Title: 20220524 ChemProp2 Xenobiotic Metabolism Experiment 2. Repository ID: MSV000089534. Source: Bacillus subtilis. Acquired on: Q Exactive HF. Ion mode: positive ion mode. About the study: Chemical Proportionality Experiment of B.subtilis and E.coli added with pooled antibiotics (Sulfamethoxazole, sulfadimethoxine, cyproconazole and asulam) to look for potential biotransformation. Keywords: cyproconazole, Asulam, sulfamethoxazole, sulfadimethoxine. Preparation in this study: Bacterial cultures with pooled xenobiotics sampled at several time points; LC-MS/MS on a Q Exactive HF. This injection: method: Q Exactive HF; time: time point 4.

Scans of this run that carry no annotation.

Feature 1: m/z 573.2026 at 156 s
301.0856	100
319.0963	63
329.0806	37
347.0927	10
283.0764	8
324.1008	4

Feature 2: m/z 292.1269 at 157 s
292.1252	100
70.0406	71
224.8379	13
125.0151	10
109.0375	9
74.0968	6
98.0740	6

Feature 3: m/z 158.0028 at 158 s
125.0026	100
97.0080	35
106.9922	23
78.9975	9
130.0651	4
148.0182	3

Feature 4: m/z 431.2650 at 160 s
74.0969	100
57.0705	19
399.1693	9
332.7668	8
312.1679	7
108.1274	5
357.8388	5

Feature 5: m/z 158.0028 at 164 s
125.0026	100
97.0080	36
106.9922	22
78.9975	9
113.0601	5
148.0185	4
72.0814	4
130.0649	3

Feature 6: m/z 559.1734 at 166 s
276.0409	100
306.1216	11
224.9558	10
130.9875	4
230.2728	4
504.7566	4
117.9166	4
90.9638	4
451.6765	4
405.3305	4
227.2788	4
132.9462	4
474.3860	4

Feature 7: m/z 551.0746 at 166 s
298.0229	100
201.9908	69
71.9825	11
224.8432	10
389.0804	7
549.0765	5
204.9387	4
62.9825	4
516.2467	3
514.9757	3

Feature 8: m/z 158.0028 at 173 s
125.0026	100
97.0079	36
106.9922	24
78.9975	9
148.0185	4
113.0597	4
72.0814	4

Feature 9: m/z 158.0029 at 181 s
125.0026	100
97.0080	35
106.9922	21
78.9976	9
72.0814	4
148.0184	4
113.0599	3

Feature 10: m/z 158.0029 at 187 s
125.0025	100
97.0079	38
106.9922	23
78.9975	10
113.0598	4
72.0812	4

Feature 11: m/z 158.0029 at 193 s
125.0026	100
97.0080	37
106.9922	23
78.9976	9
113.0598	4
72.0814	4
148.0184	3

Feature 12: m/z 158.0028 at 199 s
125.0025	100
97.0079	38
106.9922	23
78.9975	9
72.0813	5
113.0600	4
148.0182	4

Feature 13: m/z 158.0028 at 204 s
125.0026	100
97.0079	35
106.9922	22
78.9975	10
72.0814	4
113.0599	4
148.0186	3

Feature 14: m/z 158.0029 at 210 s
125.0025	100
97.0079	36
106.9922	23
78.9975	9
113.0598	5
148.0185	4
72.0812	3

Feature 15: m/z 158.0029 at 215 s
125.0025	100
97.0079	37
106.9922	25
78.9975	9
148.0186	5
113.0598	4
72.0813	4

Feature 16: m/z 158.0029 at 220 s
125.0026	100
97.0080	36
106.9922	24
78.9975	9
72.0814	5
113.0601	4
148.0188	3

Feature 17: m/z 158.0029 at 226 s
125.0026	100
97.0080	37
106.9922	21
78.9975	10
72.0815	4
148.0187	4
113.0598	4

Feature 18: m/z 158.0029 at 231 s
125.0026	100
97.0080	37
106.9922	25
78.9976	9
113.0597	5
72.0814	5
148.0188	3

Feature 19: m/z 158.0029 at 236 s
125.0026	100
97.0080	37
106.9922	23
78.9975	9
113.0600	6
72.0815	4
148.0184	4

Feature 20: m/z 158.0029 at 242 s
125.0026	100
97.0079	36
106.9922	23
78.9976	9
148.0187	5
113.0599	4
72.0812	4

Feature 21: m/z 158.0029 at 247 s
125.0026	100
97.0079	35
106.9922	24
78.9975	9
113.0600	5
148.0182	4
72.0813	4

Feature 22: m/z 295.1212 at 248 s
127.0124	100
70.0406	86
128.0157	77
295.1213	22
71.0439	13
71.0376	7
219.8401	4
140.9913	4
69.0705	4
141.9944	3

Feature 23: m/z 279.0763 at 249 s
251.0812	100
279.0748	66
233.0705	60
205.0760	50
80.9482	7
251.0517	3

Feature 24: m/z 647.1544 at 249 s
647.1538	100
374.0520	64
372.0528	26
425.0741	24
149.9723	21
224.8299	11
151.9703	11
423.0784	8
322.9103	4
202.9930	4
111.1375	3

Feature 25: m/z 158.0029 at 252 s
125.0026	100
97.0080	36
106.9923	22
78.9976	10
148.0185	5
72.0813	5
113.0600	4

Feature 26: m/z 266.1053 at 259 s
70.0406	100
219.8122	15
219.8394	10
125.0152	10
185.0705	8

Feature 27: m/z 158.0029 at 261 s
125.0026	100
97.0079	37
106.9922	22
102.0917	17
78.9975	10
57.0706	7
113.0600	5
72.0814	5
148.0182	4

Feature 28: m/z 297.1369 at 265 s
70.0405	100
127.0123	88
128.0157	68
297.1367	17
71.0440	14
71.0377	9
224.8349	8
283.0281	7
55.0552	6
224.8124	4
68.0300	4
141.8605	4
153.0008	4
94.9614	4

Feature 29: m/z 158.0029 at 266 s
125.0026	100
97.0079	37
106.9922	23
78.9976	9
102.0916	5
72.0813	5
113.0598	4
148.0179	4

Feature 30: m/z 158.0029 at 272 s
125.0026	100
97.0080	37
106.9922	25
78.9975	8
72.0813	5
113.0599	5
148.0181	5
102.0913	3

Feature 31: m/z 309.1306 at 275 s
309.1306	100
303.3238	7
80.9484	5
221.9774	4
201.9772	4
56.0472	4

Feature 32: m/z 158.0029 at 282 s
125.0026	100
97.0079	37
106.9922	23
78.9975	9
113.0598	6
72.0812	5
148.0182	5
102.0917	3

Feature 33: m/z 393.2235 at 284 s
393.2242	100
136.0754	19
219.1046	10
219.0766	10
202.9818	3

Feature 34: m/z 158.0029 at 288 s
125.0026	100
97.0079	34
106.9922	24
78.9976	9
72.0815	6
113.0599	5
148.0188	5

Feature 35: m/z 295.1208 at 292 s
70.0405	100
71.0439	16
127.0123	14
128.0157	11
295.1209	10
71.0376	8

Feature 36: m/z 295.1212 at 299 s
70.0405	100
127.0124	17
71.0438	16
128.0155	11
295.1206	10
71.0375	8

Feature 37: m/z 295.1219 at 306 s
70.0406	100
71.0438	17
127.0123	11
128.0159	9
224.8260	9
295.1196	7
71.0374	5
224.8034	4
134.9448	3

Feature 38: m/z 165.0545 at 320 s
165.0545	100
150.0310	15
122.0362	7
79.0547	3
107.0492	2
135.0442	2
107.0132	1
109.0646	1
95.0493	1
107.0604	1
83.0609	1
105.0337	1
95.0858	1
125.0595	1

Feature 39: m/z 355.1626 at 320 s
204.0630	100
271.0676	11
91.0576	10
285.0077	8
73.0474	5
283.0875	4

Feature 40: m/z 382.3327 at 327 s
382.3291	100
224.8403	13
208.2158	6
120.0018	6
81.9579	6

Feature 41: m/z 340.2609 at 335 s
74.0969	100
98.9845	44
57.0705	15
223.2488	4

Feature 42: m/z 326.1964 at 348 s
171.0138	100
237.0969	38
303.1805	20
155.0190	19
221.1021	13
153.0033	11
219.0869	4

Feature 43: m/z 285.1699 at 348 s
171.0138	100
155.0190	20
237.0970	18
153.0032	9
221.1022	6
194.0302	3

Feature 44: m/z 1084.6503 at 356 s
1084.6465	100
498.2655	69
286.1134	46
453.2443	43
558.2859	29
365.2516	28
728.4557	22
304.1242	15
1066.6343	12
914.4838	12
387.2354	11
896.4644	10
743.4305	9
516.2783	8

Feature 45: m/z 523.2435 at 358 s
218.2622	100
218.2365	35
303.3153	18
382.3889	16
454.2242	13
119.8942	13
69.0701	10

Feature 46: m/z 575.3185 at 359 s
507.2712	100
220.0361	37
575.3163	36
303.3149	8
491.5298	7
200.1410	7
204.0443	6
74.0968	6

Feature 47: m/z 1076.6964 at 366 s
391.2662	100
1058.5917	67
721.4465	64
818.4841	43
303.3083	36
746.4998	35
365.2514	32
409.1339	31
320.2316	31
410.1336	29
366.2520	25
281.1844	25
303.3438	21
675.4661	20

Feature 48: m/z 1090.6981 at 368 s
1090.6974	100
391.2674	46
721.4467	38
832.5034	23
760.5190	20
463.2523	19
320.2306	16
281.1833	10
689.4824	10
365.2521	9
375.2729	5
590.4149	4
562.3205	4
392.2446	3

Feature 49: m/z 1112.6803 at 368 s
1112.6791	100
498.2659	53
453.2444	38
286.1140	38
558.2872	27
756.4863	22
365.2519	17
1094.6661	13
387.2343	12
914.4843	11
304.1234	11
896.4658	9
516.2772	9
401.1656	6

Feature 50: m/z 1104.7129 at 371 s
1104.7162	100
735.4633	32
405.2846	26
846.5167	22
774.5377	15
477.2703	11
334.2475	10
224.8824	8
281.1844	7
379.2680	5
703.5016	5
389.2889	4
620.8343	3
223.0275	3

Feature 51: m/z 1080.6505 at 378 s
1080.6545	100
1062.6505	27
218.2389	24
738.4759	22
365.2510	21
369.1377	15
698.4811	15
498.2651	13
286.1132	12
289.1501	11
453.2481	10
476.2867	7
716.4930	6
720.4667	6

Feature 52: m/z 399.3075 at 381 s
399.3083	100
357.0721	5
303.3361	5
169.8326	5
255.9907	5
79.9177	4

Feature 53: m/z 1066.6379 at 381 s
1066.6371	100
217.8829	35
1048.6218	27
365.2509	19
738.4754	17
286.1140	13
498.2654	13
355.1251	12
453.2457	10
698.4839	9
275.1339	8
1030.6117	7
476.2831	7
369.1397	6

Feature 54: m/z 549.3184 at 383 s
549.3169	100
74.0970	30
220.7946	23
90.9774	12
82.9454	8
61.0341	6
80.9484	6
57.0704	5
474.7441	5
120.9790	5
62.9007	4
78.0446	4
75.9921	4
66.0890	4

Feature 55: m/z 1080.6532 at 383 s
1080.6536	100
1062.6434	27
738.4737	26
698.4855	13
369.1402	13
365.2519	12
289.1496	11
221.2750	11
498.2694	10
286.1137	9
453.2480	7
729.4094	6
711.4002	5
476.2818	5

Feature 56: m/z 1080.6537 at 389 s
1080.6523	100
738.4741	30
1062.6453	26
365.2527	21
369.1395	20
698.4771	14
289.1491	12
498.2646	11
286.1133	11
453.2424	10
303.3214	7
176.0659	7
729.4104	7
226.9510	6

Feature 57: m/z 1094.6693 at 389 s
1094.6683	100
752.4899	30
1076.6575	24
369.1390	13
712.4979	12
289.1484	11
286.1137	10
365.2485	9
730.5013	8
498.2652	8
1058.6367	7
303.3360	5
453.2447	5
765.8325	5

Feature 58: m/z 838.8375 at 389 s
226.9513	100
158.9642	51
90.9770	45
362.9254	14
303.3313	9
226.9265	6
375.2538	5
621.7635	5
334.9069	4
194.1241	4

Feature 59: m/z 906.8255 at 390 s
226.9518	100
158.9638	51
90.9771	44
362.9240	20
224.8742	15
867.9199	7
680.1780	7
144.9470	6
374.7155	6
115.9688	6
433.1886	6
506.5133	6
132.9377	6

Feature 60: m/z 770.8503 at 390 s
226.9512	100
90.9770	63
158.9639	49
362.9244	11
226.9765	6
303.3162	6
255.1782	3

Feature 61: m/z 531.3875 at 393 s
531.3859	100
224.8829	12
90.9768	11
92.9461	5

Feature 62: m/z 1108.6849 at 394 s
1108.6838	100
766.5052	27
1090.6721	27
369.1389	18
365.2503	16
217.8962	15
726.5146	15
286.1133	13
289.1497	12
498.2640	11
453.2441	11
711.4019	7
476.2843	7
744.5222	6

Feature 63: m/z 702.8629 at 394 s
226.9512	100
90.9770	71
158.9639	58
303.3215	5
362.9254	5

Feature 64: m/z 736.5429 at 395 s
74.0969	100
221.1512	18
57.0706	11
495.2648	10
439.2019	7
383.1389	5
648.8813	5
187.1591	5
303.3275	4
403.4608	4
262.0941	4

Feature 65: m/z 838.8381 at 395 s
226.9512	100
158.9641	47
90.9771	47
362.9253	22
303.3291	13
430.9129	6
720.9171	5
136.0182	3
270.2877	3
638.1475	3

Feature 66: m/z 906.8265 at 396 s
226.9511	100
158.9642	47
90.9770	46
362.9245	20
224.8702	9
430.9152	7
294.9372	5
507.7122	4
66.0526	4
153.8556	4

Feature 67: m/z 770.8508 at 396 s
226.9514	100
90.9770	55
158.9642	52
221.2783	12
362.9261	12
706.1086	3
303.3309	3

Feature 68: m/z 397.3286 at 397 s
397.3292	100
218.9085	25
218.8815	15
281.2994	5
378.2282	5
91.0928	5

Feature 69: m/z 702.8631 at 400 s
226.9512	100
90.9771	64
158.9639	52
362.9246	4
294.9372	3
303.3443	3

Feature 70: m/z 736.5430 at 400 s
74.0970	100
57.0706	19
495.2637	12
221.1683	11
221.1426	8
551.3268	7
439.1996	7
186.1324	3

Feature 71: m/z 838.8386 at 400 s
226.9513	100
158.9640	49
90.9770	44
362.9269	18
294.9378	7
226.9267	6
430.9121	5
116.1098	3

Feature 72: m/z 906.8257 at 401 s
226.9514	100
158.9641	43
90.9769	39
217.8942	32
362.9257	20
217.8677	13
430.9110	11
738.1812	4
113.8622	4
198.0062	4
97.8718	3

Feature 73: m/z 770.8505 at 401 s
226.9512	100
90.9770	65
158.9642	60
219.0456	15
362.9240	7
219.0720	7
294.9383	3
753.6483	3

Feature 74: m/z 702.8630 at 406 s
226.9512	100
90.9771	64
158.9640	59
303.3401	4
89.0602	4
362.9267	4

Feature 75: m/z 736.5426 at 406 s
74.0969	100
57.0705	14
495.2645	12
90.9771	5
383.1409	4
475.6797	4
439.2011	3
194.0058	3

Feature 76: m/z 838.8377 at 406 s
226.9511	100
158.9641	53
90.9770	48
362.9247	21
294.9365	6
303.3242	5
430.9129	4

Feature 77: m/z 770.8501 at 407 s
226.9510	100
158.9639	63
90.9770	63
362.9255	12
303.3148	6
303.3529	4

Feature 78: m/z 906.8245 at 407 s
226.9512	100
158.9641	51
90.9771	46
362.9252	18
219.0668	18
219.0399	9
430.9116	9
225.2623	5
303.3280	4
84.0691	4
274.0867	4
378.1582	4
476.0901	4
272.7158	4

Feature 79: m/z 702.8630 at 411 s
226.9511	100
90.9770	72
158.9640	66
362.9251	5
303.3327	4

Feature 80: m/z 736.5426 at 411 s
74.0970	100
57.0705	14
495.2608	10
383.1357	6
439.2015	4
551.3252	4
110.0031	4
347.1408	4

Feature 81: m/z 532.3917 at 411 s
74.0969	100
532.3898	27
224.8775	13
57.0705	11
224.8561	7
63.9332	6
123.0234	6
371.0123	6
74.0317	6
130.9557	5

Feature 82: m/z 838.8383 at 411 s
226.9512	100
158.9638	47
90.9770	45
362.9250	18
294.9374	7
430.9144	5
303.3419	5

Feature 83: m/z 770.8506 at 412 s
226.9512	100
158.9641	61
90.9771	61
362.9253	9

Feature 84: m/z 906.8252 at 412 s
226.9512	100
90.9771	42
158.9640	40
218.9830	25
362.9277	20
294.9390	7
226.9264	7
430.9109	7
738.4297	4
498.9008	3
394.3944	3
596.1101	3

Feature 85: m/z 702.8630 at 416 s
226.9512	100
90.9770	76
158.9639	62
362.9222	4

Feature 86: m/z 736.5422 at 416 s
74.0970	100
57.0706	16
222.0623	13
495.2629	12
439.2028	6
383.1389	5
551.3263	5
90.9769	4
444.6508	3
357.1664	3
133.8312	3
562.6807	3
267.1499	3
92.8704	3

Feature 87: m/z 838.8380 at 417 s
226.9513	100
90.9771	49
158.9639	48
362.9254	17
294.9387	6
430.9110	6
303.3199	4

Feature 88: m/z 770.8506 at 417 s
226.9512	100
90.9771	65
158.9642	58
362.9265	12
303.3184	6
294.9376	4

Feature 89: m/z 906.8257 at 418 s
226.9513	100
158.9641	49
90.9770	47
362.9267	20
430.9123	10
224.8768	7
294.9395	6
313.9368	4
370.1106	3

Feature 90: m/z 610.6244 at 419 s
282.2785	100
281.2942	33
74.0971	27
299.3058	26
221.0445	18
221.0704	11
254.2480	10
135.0030	9
91.0579	7
537.5381	7
189.1462	6
214.7525	6

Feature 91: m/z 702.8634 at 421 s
226.9512	100
90.9770	73
158.9639	62
362.9261	5
303.3299	4
